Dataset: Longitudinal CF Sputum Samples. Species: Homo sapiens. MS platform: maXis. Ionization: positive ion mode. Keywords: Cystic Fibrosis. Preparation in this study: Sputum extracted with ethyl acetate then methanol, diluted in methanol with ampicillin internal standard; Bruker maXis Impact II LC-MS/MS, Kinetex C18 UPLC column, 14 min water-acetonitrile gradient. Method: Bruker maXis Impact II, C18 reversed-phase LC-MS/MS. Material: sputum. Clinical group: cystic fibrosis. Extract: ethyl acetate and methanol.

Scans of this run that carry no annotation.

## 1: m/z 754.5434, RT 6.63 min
147.111, 4; 260.195, 14; 268.226, 6; 313.273, 7; 361.272, 12; 382.270, 34; 383.272, 9; 467.358, 11; 495.352, 14; 754.544, 100

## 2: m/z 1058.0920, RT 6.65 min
496.338, 25; 518.325, 19; 532.330, 21; 533.329, 21; 704.296, 20; 815.532, 34; 955.533, 100; 956.043, 25; 956.536, 40; 1058.089, 34

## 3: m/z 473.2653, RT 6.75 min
110.069, 3; 140.068, 4; 305.119, 3; 313.270, 16; 353.262, 5; 415.220, 17; 433.231, 100; 434.235, 3; 450.190, 5; 467.208, 4

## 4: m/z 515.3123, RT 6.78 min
104.107, 28; 146.982, 8; 313.272, 9; 459.246, 100; 460.248, 7; 478.256, 3; 478.327, 10; 485.780, 6; 515.309, 16

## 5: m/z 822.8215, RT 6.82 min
132.104, 9; 184.074, 96; 302.300, 31; 518.317, 13; 522.351, 100; 523.359, 23; 524.370, 13; 634.573, 17; 717.457, 12; 747.415, 12

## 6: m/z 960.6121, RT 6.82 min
339.288, 64; 340.291, 17; 462.290, 11; 480.303, 100; 481.314, 23; 496.332, 20; 522.364, 23; 544.338, 55; 801.150, 15; 815.907, 11

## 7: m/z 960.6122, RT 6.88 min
339.288, 33; 340.292, 8; 419.251, 4; 462.296, 21; 463.298, 6; 480.307, 100; 481.310, 28; 482.313, 5

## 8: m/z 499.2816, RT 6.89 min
104.108, 7; 184.074, 23; 313.272, 11; 339.287, 12; 361.273, 4; 441.239, 12; 459.248, 100; 475.210, 16; 476.221, 4; 496.334, 8

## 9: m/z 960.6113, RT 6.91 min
104.106, 4; 339.288, 29; 340.292, 7; 462.296, 18; 463.300, 4; 480.306, 83; 481.309, 22; 482.359, 100; 483.362, 25; 522.353, 7

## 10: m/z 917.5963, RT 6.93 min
104.107, 6; 339.288, 18; 438.295, 30; 439.300, 7; 462.295, 12; 480.307, 41; 481.309, 12; 482.358, 100; 483.364, 18; 544.336, 5

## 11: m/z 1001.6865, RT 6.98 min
184.072, 15; 204.086, 8; 480.341, 39; 481.346, 17; 482.358, 13; 522.354, 100; 523.362, 20; 544.340, 12; 657.237, 9; 1001.694, 19

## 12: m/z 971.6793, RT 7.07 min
104.107, 4; 464.312, 14; 506.320, 3; 508.375, 100; 509.377, 27; 510.377, 4

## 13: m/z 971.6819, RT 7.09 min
104.105, 5; 464.310, 16; 506.320, 5; 506.357, 9; 508.374, 100; 509.376, 28; 510.373, 7

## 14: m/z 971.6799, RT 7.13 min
464.305, 14; 465.314, 7; 506.358, 100; 507.361, 18; 508.370, 38; 509.372, 9; 530.348, 8; 570.348, 8; 632.626, 14; 633.632, 7

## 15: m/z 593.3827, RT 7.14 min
200.139, 65; 260.194, 29; 268.228, 100; 373.277, 32; 382.268, 70; 383.276, 39; 450.332, 37; 467.355, 49; 544.343, 97; 545.347, 32

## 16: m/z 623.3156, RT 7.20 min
176.991, 15; 184.075, 11; 223.100, 15; 265.009, 34; 283.019, 100; 341.303, 41; 357.056, 29; 443.251, 71; 445.245, 11; 623.311, 80

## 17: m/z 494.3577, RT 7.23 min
86.095, 22; 104.109, 71; 109.102, 14; 124.999, 72; 181.024, 44; 184.074, 100; 240.098, 17; 353.303, 89; 393.288, 26; 494.354, 56

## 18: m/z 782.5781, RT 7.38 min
184.073, 100; 337.273, 13; 338.287, 4; 339.287, 13; 340.301, 4; 341.310, 7; 361.269, 4; 389.301, 18; 390.305, 8; 782.576, 7

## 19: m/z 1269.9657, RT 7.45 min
184.072, 9; 482.326, 20; 524.369, 100; 525.373, 20; 546.352, 11; 605.550, 8; 746.596, 16; 747.621, 8; 788.614, 8; 1269.966, 23

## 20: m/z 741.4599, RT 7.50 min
120.079, 30; 121.083, 12; 173.034, 8; 184.073, 100; 279.167, 36; 280.169, 12; 320.103, 22; 603.534, 15; 604.535, 9; 605.551, 13

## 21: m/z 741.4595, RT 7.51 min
120.079, 68; 184.073, 100; 279.167, 56; 280.169, 13; 303.078, 20; 320.109, 39; 339.289, 11; 603.535, 55; 604.535, 11; 683.502, 15

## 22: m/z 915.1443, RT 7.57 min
550.383, 16; 572.362, 22; 653.545, 34; 654.545, 6; 655.581, 15; 656.560, 9; 657.568, 9; 911.553, 12; 912.552, 10; 915.142, 100

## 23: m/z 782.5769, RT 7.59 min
184.073, 100; 337.276, 9; 338.272, 6; 339.285, 20; 363.288, 5; 365.312, 5; 389.307, 14; 466.324, 11; 467.333, 5; 782.581, 7

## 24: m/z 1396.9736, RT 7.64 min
466.327, 100; 467.335, 21; 468.335, 6; 509.386, 6; 510.391, 25; 511.400, 9; 743.577, 3; 931.649, 14; 932.652, 11

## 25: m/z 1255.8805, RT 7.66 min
184.072, 34; 366.139, 37; 466.328, 100; 467.336, 21; 508.375, 37; 510.392, 34; 605.550, 29; 788.620, 46; 789.626, 42; 790.554, 35

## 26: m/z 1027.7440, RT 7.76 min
166.045, 5; 366.148, 6; 367.209, 5; 492.345, 10; 534.389, 14; 536.406, 100; 537.404, 37; 538.410, 7; 558.390, 6; 770.595, 5

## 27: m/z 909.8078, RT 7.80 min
184.073, 20; 283.016, 33; 628.530, 54; 629.554, 50; 630.551, 25; 631.558, 15; 653.544, 17; 900.462, 15; 907.708, 15; 909.812, 100

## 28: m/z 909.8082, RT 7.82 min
184.073, 60; 283.017, 42; 627.523, 20; 628.535, 63; 629.543, 100; 630.555, 34; 653.541, 27; 906.724, 51; 907.729, 36; 909.811, 87

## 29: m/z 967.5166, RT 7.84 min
237.120, 100; 577.237, 26; 664.465, 14; 686.360, 14; 704.295, 24; 705.292, 23; 804.367, 17; 890.479, 18; 955.548, 12; 967.521, 52

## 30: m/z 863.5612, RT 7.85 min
161.130, 8; 168.064, 8; 184.073, 31; 366.144, 10; 387.290, 8; 520.510, 12; 601.512, 11; 603.533, 100; 604.533, 42; 605.553, 27

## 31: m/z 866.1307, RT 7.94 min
520.524, 8; 521.510, 12; 603.534, 100; 604.535, 67; 605.543, 62; 606.561, 23; 687.895, 9; 714.362, 11; 723.653, 8; 866.139, 56

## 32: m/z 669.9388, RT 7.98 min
126.057, 15; 138.055, 73; 168.065, 91; 186.074, 24; 204.089, 55; 264.267, 100; 366.138, 44; 612.602, 20; 630.611, 37; 631.623, 31

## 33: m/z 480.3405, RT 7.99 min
135.083, 7; 137.098, 6; 140.067, 7; 308.331, 100; 309.337, 29; 326.340, 22; 337.276, 7; 339.285, 18; 341.302, 10; 406.309, 8

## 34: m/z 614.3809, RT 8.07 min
138.055, 63; 168.066, 47; 186.077, 18; 204.087, 33; 264.269, 100; 265.270, 19; 366.138, 22; 502.493, 12; 520.507, 48; 521.509, 14

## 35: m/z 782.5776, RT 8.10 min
184.072, 100; 337.270, 10; 339.288, 10; 340.297, 4; 361.273, 4; 389.302, 10; 390.308, 6; 392.294, 5; 446.342, 6; 780.576, 4

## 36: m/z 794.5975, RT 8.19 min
184.073, 100; 185.074, 9; 186.078, 8; 605.546, 59; 606.553, 59; 607.555, 18; 735.526, 13; 736.529, 7; 737.537, 9; 794.604, 12

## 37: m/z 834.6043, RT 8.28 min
184.073, 100; 185.075, 11; 361.270, 13; 363.288, 5; 474.367, 3; 577.520, 4; 695.625, 6; 834.613, 4

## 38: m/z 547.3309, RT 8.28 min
123.080, 6; 263.050, 9; 281.060, 7; 319.108, 50; 320.127, 7; 375.173, 100; 376.177, 28; 431.234, 22; 432.239, 11; 487.296, 15

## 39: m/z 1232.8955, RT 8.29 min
184.073, 24; 366.143, 65; 367.142, 22; 368.144, 16; 690.252, 10; 742.567, 13; 744.581, 9; 746.604, 100; 747.609, 37; 748.615, 21

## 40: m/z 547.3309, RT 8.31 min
119.085, 6; 263.052, 7; 319.110, 26; 320.116, 7; 375.172, 100; 376.174, 27; 393.184, 6; 431.233, 24; 432.240, 7; 545.398, 8

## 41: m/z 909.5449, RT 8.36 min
184.072, 100; 283.016, 69; 627.529, 11; 628.536, 18; 629.547, 30; 632.567, 8; 649.512, 8; 906.725, 13; 907.731, 25; 909.541, 26

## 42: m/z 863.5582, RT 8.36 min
184.072, 71; 184.124, 7; 185.074, 25; 389.301, 7; 390.303, 6; 520.505, 13; 603.534, 100; 604.535, 52; 605.549, 34; 606.558, 6

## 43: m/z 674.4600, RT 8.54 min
184.073, 87; 267.120, 95; 268.126, 20; 323.181, 100; 324.182, 33; 415.170, 40; 433.183, 29; 471.243, 22; 489.245, 41; 527.303, 34

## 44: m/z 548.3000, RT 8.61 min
91.055, 3; 111.046, 6; 119.086, 100; 120.089, 10; 121.094, 3; 133.065, 17; 165.094, 5; 263.129, 15

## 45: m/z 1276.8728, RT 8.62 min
184.071, 25; 742.580, 6; 743.572, 4; 744.583, 4; 746.605, 100; 747.608, 51; 748.617, 25; 749.626, 6

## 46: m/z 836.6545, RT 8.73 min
184.073, 100; 185.076, 11; 186.078, 5; 361.272, 15; 577.511, 10; 653.555, 4; 696.629, 5; 776.588, 4; 834.609, 7; 836.661, 6

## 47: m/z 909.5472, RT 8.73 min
184.072, 100; 185.078, 11; 283.018, 23; 284.029, 6; 628.531, 8; 629.537, 10; 630.556, 8; 906.712, 11; 907.721, 9; 909.554, 26

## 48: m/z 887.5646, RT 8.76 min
184.072, 90; 271.240, 8; 283.020, 8; 341.305, 66; 627.535, 100; 628.535, 51; 629.549, 66; 630.560, 27; 883.739, 9; 884.747, 12

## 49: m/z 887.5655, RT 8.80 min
184.073, 72; 185.075, 7; 269.226, 9; 283.019, 8; 341.308, 28; 342.307, 13; 627.533, 100; 628.540, 42; 629.549, 30; 630.555, 16

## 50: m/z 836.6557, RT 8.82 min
184.073, 100; 361.273, 11; 363.286, 11; 364.291, 6; 475.370, 8; 652.594, 11; 653.551, 8; 695.633, 7; 834.601, 7; 836.664, 10

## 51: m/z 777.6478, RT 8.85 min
184.073, 100; 185.076, 10; 361.274, 5; 387.287, 5; 389.302, 8; 392.291, 4; 637.554, 4; 773.624, 10; 774.634, 42; 775.639, 35

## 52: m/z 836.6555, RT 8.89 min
184.073, 100; 185.076, 6; 361.274, 17; 363.290, 11; 474.365, 5; 577.516, 4; 652.596, 5; 653.549, 4; 695.634, 5; 777.592, 9

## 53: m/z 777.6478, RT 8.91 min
184.073, 100; 185.076, 10; 361.272, 6; 387.285, 5; 389.304, 10; 392.291, 3; 773.630, 11; 774.635, 51; 775.640, 39

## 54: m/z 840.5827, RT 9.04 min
184.073, 100; 185.076, 9; 363.291, 10; 653.550, 9; 654.557, 6; 655.566, 12; 836.689, 5; 837.606, 6; 838.643, 5; 840.582, 5

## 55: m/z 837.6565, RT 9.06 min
184.072, 100; 185.076, 17; 361.272, 19; 363.291, 15; 652.594, 13; 653.547, 10; 695.630, 16; 776.593, 29; 777.551, 9; 835.664, 20

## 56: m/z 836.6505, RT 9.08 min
184.073, 100; 185.078, 9; 361.273, 20; 363.287, 13; 474.374, 8; 652.603, 12; 695.633, 9; 776.592, 16; 777.593, 9; 836.663, 15

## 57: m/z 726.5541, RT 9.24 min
184.073, 100; 337.270, 68; 338.275, 18; 339.288, 80; 390.274, 17; 542.487, 60; 543.494, 17; 666.482, 62; 667.488, 20; 726.557, 17

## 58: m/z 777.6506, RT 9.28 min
184.073, 100; 185.076, 11; 361.271, 6; 387.285, 5; 389.301, 8; 637.552, 4; 773.621, 10; 774.635, 45; 775.636, 33; 777.649, 4

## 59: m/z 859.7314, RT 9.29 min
184.073, 100; 185.076, 7; 856.711, 14; 857.714, 16

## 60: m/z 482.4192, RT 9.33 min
85.028, 69; 144.098, 10; 163.155, 10; 181.155, 9; 197.185, 9; 205.087, 9; 321.314, 9; 342.313, 11; 480.398, 9; 482.420, 100

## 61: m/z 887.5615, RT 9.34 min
184.075, 100; 283.013, 7; 341.304, 28; 627.531, 50; 628.541, 32; 629.544, 48; 630.543, 8; 883.737, 11; 884.744, 20; 885.750, 8

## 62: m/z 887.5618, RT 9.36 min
184.073, 100; 185.078, 11; 283.015, 8; 341.305, 20; 627.533, 24; 629.555, 13; 630.551, 11; 883.740, 5; 884.730, 12; 885.780, 7

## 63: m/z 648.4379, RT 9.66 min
153.090, 10; 255.123, 14; 268.301, 18; 295.163, 17; 326.287, 24; 354.279, 15; 439.372, 100; 440.371, 36; 441.380, 11; 481.241, 12

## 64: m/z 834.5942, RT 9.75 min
184.073, 100; 185.077, 12; 236.236, 25; 264.268, 47; 265.270, 9; 361.270, 8; 474.466, 11; 492.477, 75; 493.480, 26; 816.581, 13

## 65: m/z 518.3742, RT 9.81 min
139.072, 9; 172.103, 7; 184.072, 9; 184.122, 8; 275.153, 9; 305.132, 22; 361.192, 100; 362.195, 17; 417.255, 34; 473.322, 21

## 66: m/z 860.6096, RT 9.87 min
184.073, 100; 185.075, 13; 262.252, 13; 518.490, 14; 519.493, 6; 856.714, 4; 857.719, 4; 858.600, 4

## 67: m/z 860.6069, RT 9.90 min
184.073, 100; 185.076, 6; 262.253, 19; 263.256, 5; 500.479, 7; 518.491, 27; 519.494, 10; 842.596, 5; 857.711, 4; 858.598, 7

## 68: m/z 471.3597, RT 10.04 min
116.054, 9; 126.094, 8; 158.064, 21; 266.286, 9; 268.302, 13; 283.244, 8; 326.286, 100; 327.287, 27; 328.279, 8; 471.355, 23

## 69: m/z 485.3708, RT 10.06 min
140.107, 10; 172.077, 13; 268.297, 32; 309.259, 10; 319.147, 6; 326.286, 100; 327.290, 29; 375.210, 7; 382.365, 15; 485.365, 37

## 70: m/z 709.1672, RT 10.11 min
184.073, 100; 185.077, 24; 186.078, 17; 357.067, 3; 707.168, 29; 709.159, 13

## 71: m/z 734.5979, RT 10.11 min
135.116, 3; 184.073, 100; 185.077, 10; 339.289, 17; 340.288, 9; 392.295, 3; 591.564, 17; 592.576, 4; 732.562, 4; 734.601, 4

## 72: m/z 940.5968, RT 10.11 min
472.237, 6; 527.302, 3; 529.303, 5; 530.308, 3; 638.309, 3; 709.510, 3; 751.427, 3; 937.555, 3; 938.578, 3; 940.598, 100

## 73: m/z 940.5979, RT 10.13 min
184.073, 9; 472.253, 4; 473.247, 3; 511.395, 3; 528.304, 6; 751.437, 4; 937.575, 5; 937.620, 5; 938.592, 5; 940.601, 100

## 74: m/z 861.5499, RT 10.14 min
184.072, 100; 185.078, 8; 264.271, 7; 415.175, 12; 471.236, 10; 518.495, 10; 527.299, 9; 857.724, 7; 858.596, 7; 858.716, 9

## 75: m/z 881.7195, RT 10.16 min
184.071, 100; 185.074, 12; 878.694, 6; 879.700, 4; 881.714, 5

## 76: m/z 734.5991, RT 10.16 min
184.072, 100; 185.076, 9; 265.248, 3; 339.287, 15; 340.294, 4; 591.569, 11; 592.568, 3; 732.541, 5

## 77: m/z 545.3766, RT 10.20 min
165.089, 30; 206.061, 12; 237.109, 13; 294.315, 12; 352.300, 100; 353.307, 32; 354.298, 19; 442.371, 13; 443.373, 15; 543.429, 13

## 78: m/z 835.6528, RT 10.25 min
146.980, 10; 184.072, 100; 185.074, 7; 361.276, 12; 389.304, 5; 474.366, 4; 777.589, 5; 832.579, 10; 832.661, 5; 833.587, 13

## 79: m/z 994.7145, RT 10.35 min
184.072, 8; 237.106, 10; 447.474, 8; 463.266, 10; 481.412, 8; 780.542, 14; 794.611, 15; 796.630, 12; 820.629, 8; 994.716, 100

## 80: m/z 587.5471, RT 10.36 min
104.101, 4; 109.099, 6; 123.040, 10; 191.079, 4; 211.089, 4; 267.121, 7; 311.155, 4; 372.223, 4; 585.490, 6; 587.546, 100

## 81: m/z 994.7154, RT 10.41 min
171.104, 7; 325.149, 7; 462.929, 6; 583.278, 7; 794.611, 9; 821.629, 9; 824.670, 7; 832.628, 6; 991.727, 6; 994.720, 100

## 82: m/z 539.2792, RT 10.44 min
95.084, 16; 123.045, 13; 153.052, 11; 181.084, 24; 233.070, 11; 256.263, 24; 282.278, 100; 282.320, 12; 283.282, 44; 537.263, 13

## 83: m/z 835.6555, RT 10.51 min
146.980, 13; 184.073, 100; 361.271, 26; 474.367, 16; 649.522, 11; 652.599, 10; 773.506, 11; 776.598, 13; 777.594, 12; 833.602, 10

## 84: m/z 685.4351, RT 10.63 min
121.102, 15; 123.041, 9; 137.057, 27; 171.110, 11; 184.072, 17; 223.176, 10; 250.254, 21; 253.104, 10; 365.155, 12; 685.440, 100

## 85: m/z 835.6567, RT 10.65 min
146.982, 18; 184.073, 100; 361.273, 12; 362.275, 14; 363.285, 13; 649.518, 12; 776.587, 19; 832.575, 16; 833.586, 13; 833.620, 12

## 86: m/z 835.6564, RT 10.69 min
146.983, 21; 184.072, 100; 361.271, 26; 363.292, 15; 652.598, 11; 773.502, 13; 776.589, 16; 832.582, 13; 833.582, 19; 835.664, 25

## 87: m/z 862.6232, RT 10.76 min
184.074, 44; 264.270, 80; 265.275, 14; 387.287, 11; 502.498, 15; 520.509, 100; 521.507, 42; 797.645, 7; 844.613, 24; 845.618, 14

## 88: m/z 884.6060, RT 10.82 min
184.074, 43; 185.072, 3; 283.026, 2; 397.212, 2; 602.487, 2; 880.722, 2; 881.717, 2; 882.641, 3; 882.726, 3; 884.604, 100

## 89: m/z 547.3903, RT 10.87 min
116.050, 15; 149.130, 10; 169.087, 9; 206.064, 13; 275.127, 9; 296.328, 33; 354.316, 100; 355.320, 24; 444.384, 10; 547.386, 28

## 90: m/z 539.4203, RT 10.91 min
123.121, 10; 139.076, 10; 172.077, 16; 282.279, 43; 309.176, 11; 322.345, 23; 363.305, 13; 380.335, 100; 381.338, 17; 539.426, 32

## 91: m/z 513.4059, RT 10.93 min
84.090, 12; 140.110, 18; 172.084, 11; 217.121, 15; 237.106, 12; 296.331, 35; 354.317, 100; 355.323, 27; 467.397, 10; 513.406, 23

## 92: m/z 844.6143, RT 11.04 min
184.073, 100; 185.076, 19; 209.078, 9; 249.119, 6; 413.218, 5; 453.351, 6; 513.405, 7; 551.306, 5; 787.561, 7; 844.616, 14

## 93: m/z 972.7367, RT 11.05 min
264.270, 39; 282.282, 21; 612.609, 22; 628.600, 50; 629.610, 31; 630.614, 100; 631.621, 58; 952.713, 20; 954.742, 19; 955.724, 18

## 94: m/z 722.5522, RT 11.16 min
184.073, 100; 185.076, 8; 361.273, 6; 666.480, 3; 720.583, 3; 722.551, 63

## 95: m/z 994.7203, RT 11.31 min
299.068, 11; 355.069, 32; 359.025, 13; 371.102, 37; 429.083, 16; 445.118, 17; 503.089, 12; 795.606, 10; 992.692, 47; 994.715, 100

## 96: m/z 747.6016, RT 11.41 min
184.073, 100; 185.075, 12; 361.274, 4; 605.547, 11

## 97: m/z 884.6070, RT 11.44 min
153.095, 3; 175.112, 4; 178.020, 3; 184.072, 30; 185.076, 3; 280.165, 4; 816.594, 4; 882.569, 4; 882.712, 6; 884.609, 100

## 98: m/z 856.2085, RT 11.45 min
184.072, 100; 355.072, 46; 357.067, 50; 371.098, 49; 372.103, 46; 373.099, 47; 374.101, 33; 447.118, 35; 854.699, 60; 856.210, 77

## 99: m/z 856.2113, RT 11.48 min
184.073, 100; 355.064, 16; 357.072, 23; 371.110, 13; 372.100, 17; 373.098, 23; 446.126, 15; 852.674, 13; 854.696, 39; 856.207, 30

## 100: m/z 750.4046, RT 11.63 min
164.006, 4; 184.073, 54; 203.179, 6; 361.272, 23; 362.275, 7; 606.554, 4; 709.378, 100; 710.383, 46; 711.377, 48; 712.385, 12
